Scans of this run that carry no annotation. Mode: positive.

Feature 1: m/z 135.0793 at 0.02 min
- Tall: 93.0453	94.0531	135.0792
- Medium: 84.0325
- Short: 68.0377	83.0247	95.0612	107.0496	107.0859	109.0399

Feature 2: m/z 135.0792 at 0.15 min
- Tall: 93.0453	94.0531	135.0792
- Medium: 84.0325
- Short: 56.0379	68.0377	83.0247	95.0608	107.0861	109.0402

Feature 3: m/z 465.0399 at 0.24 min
- Tall: 381.0785
- Medium: 122.9244	419.0345
- Short: 56.0284	73.9611	136.9400	148.9404	166.9507	210.9710	269.0658

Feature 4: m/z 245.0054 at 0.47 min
- Tall: 56.9655	57.0706	84.0812	116.0705	172.1327	212.9021	245.0060

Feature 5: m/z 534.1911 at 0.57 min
- Tall: 222.0436	240.0543	369.1120
- Medium: 56.9656	178.0537	196.0648	237.0278	366.0858	372.0758	387.1226

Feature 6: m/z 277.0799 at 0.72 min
- Tall: 277.0795
- Medium: 215.9014	253.8810
- Short: 56.9657	127.0757	145.1059	161.0118	197.8915	213.8854	222.2349

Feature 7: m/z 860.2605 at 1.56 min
- Tall: 175.0390	207.0652
- Medium: 119.0493	124.0394	147.0443
- Short: 91.9622	339.9410	369.1175	503.0617	639.3016

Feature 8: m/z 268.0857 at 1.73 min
- Tall: 227.0588	245.0699	263.0806
- Medium: 189.0435
- Short: 66.0294	73.1050	81.0107	82.9795	171.0332

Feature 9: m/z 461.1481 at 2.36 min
- Tall: 415.1423
- Medium: 131.0016	225.0431	341.1059	461.1489
- Short: 112.9912	149.0120	207.0322	285.0793	303.0899

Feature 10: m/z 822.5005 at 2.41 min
- Tall: 822.4960
- Medium: 91.9626	98.0966
- Short: 151.1138	154.8478	178.1907	417.0479

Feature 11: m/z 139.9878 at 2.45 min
- Tall: 74.0971
- Medium: 114.0891	116.9720
- Short: 56.9655	57.9354	66.0015	68.0504	69.0226	82.0634	111.9682

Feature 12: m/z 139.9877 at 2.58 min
- Tall: 74.0970
- Medium: 114.0889	116.9719
- Short: 56.9654	57.9356	70.9425	82.0629	111.9685	112.0395	129.9789

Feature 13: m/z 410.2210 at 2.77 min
- Tall: 229.0744	247.0847	369.1944	387.2050
- Medium: 333.1734	351.1842
- Short: 56.9657	217.0744	258.0777	269.1064

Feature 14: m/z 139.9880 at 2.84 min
- Tall: 74.0972
- Medium: 114.0892	116.9722
- Short: 56.9658	57.9357	58.0656	98.9845	111.9686	112.0398	129.9789

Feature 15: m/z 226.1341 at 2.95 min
- Tall: 226.1337
- Medium: 84.9603	117.9799	161.9695	162.0071
- Short: 114.9564	115.9645	116.9723	132.9667	143.9973

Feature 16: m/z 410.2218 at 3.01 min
- Tall: 229.0748	369.1946	387.2059
- Medium: 247.0853	258.0781	333.1738	351.1839
- Short: 161.1406	257.0700	276.0878

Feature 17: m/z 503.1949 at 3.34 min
- Tall: 457.1888
- Medium: 148.0041	149.0123	225.0427	341.1053	383.1518
- Short: 129.9946	131.0019	415.1427	503.1960

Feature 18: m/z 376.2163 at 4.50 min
- Tall: 335.1896
- Medium: 317.1785	353.2006
- Short: 52.0391	56.9657	113.0741	231.0837	304.2298	311.1504	335.1506

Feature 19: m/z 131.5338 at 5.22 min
- Tall: 88.0048	97.0100
- Medium: 115.9643
- Short: 57.9357	78.9992	86.0971	100.0147	106.0151	111.0204	116.9722

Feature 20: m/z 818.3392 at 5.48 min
- Tall: 131.0341
- Medium: 57.0345	173.0961	265.1068	818.3339
- Short: 87.0148	135.0805	577.2448	597.1133	655.1022

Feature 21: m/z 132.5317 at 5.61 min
- Tall: 89.0028	98.0080
- Medium: 97.0103	107.0131	117.9600
- Short: 79.9969	86.0973	88.0050	115.9645	118.9679

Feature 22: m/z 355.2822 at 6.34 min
- Tall: 355.2822
- Medium: 218.8689	308.9002	331.9164
- Short: 69.0661	82.9772	96.9990	311.1333	326.9119	341.0050

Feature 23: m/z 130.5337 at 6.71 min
- Tall: 87.0047
- Medium: 96.0099	113.9641
- Short: 59.0613	72.0817	72.9381	77.9993	84.0452	85.0768	107.9512

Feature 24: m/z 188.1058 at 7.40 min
- Tall: 106.0529	147.0791	165.0082
- Medium: 107.0607	121.9664	123.9646	123.9820	146.9977	147.0664	164.9915

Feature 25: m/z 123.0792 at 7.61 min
- Tall: 82.0531
- Medium: 123.0752
- Short: 54.0346	80.0501	81.0452	83.0610	95.0497	95.0608	96.0687	97.0764

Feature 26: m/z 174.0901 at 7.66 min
- Tall: 92.0376	133.0637	174.0902
- Medium: 65.0269	106.0531	147.0791
- Short: 52.0191	107.0482	111.0557	132.0557

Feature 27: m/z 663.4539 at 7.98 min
- Tall: 327.0777	383.1404	439.2033	495.2657	607.3911	663.4546
- Medium: 57.0707	551.3290
- Short: 251.0459	416.9374

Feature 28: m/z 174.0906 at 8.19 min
- Tall: 92.0378	133.0639	174.0906
- Medium: 65.0271	106.0533
- Short: 52.0191	111.0558	132.0558	147.0796	165.0547

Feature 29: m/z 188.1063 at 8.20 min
- Tall: 106.0534	147.0796	165.0089
- Medium: 65.0271	107.0612	121.9668	123.9824	146.9981	147.0671
- Short: 123.9650

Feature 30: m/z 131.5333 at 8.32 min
- Tall: 88.0046	91.0294	97.0098
- Medium: 106.0149	115.9640
- Short: 62.9297	85.0764	111.0202	116.9719	121.9661

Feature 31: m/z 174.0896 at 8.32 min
- Tall: 92.0372	133.0631	174.0896
- Medium: 65.0267	106.0527	147.0786
- Short: 52.0189	111.0554	132.0552	165.0081

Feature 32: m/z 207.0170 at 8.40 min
- Tall: 115.9640	133.9744
- Medium: 116.9718	184.0012
- Short: 74.9377	84.9461	102.9562	142.9743	156.9899	165.9904

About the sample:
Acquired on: Orbitrap
This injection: run type: pooled QC
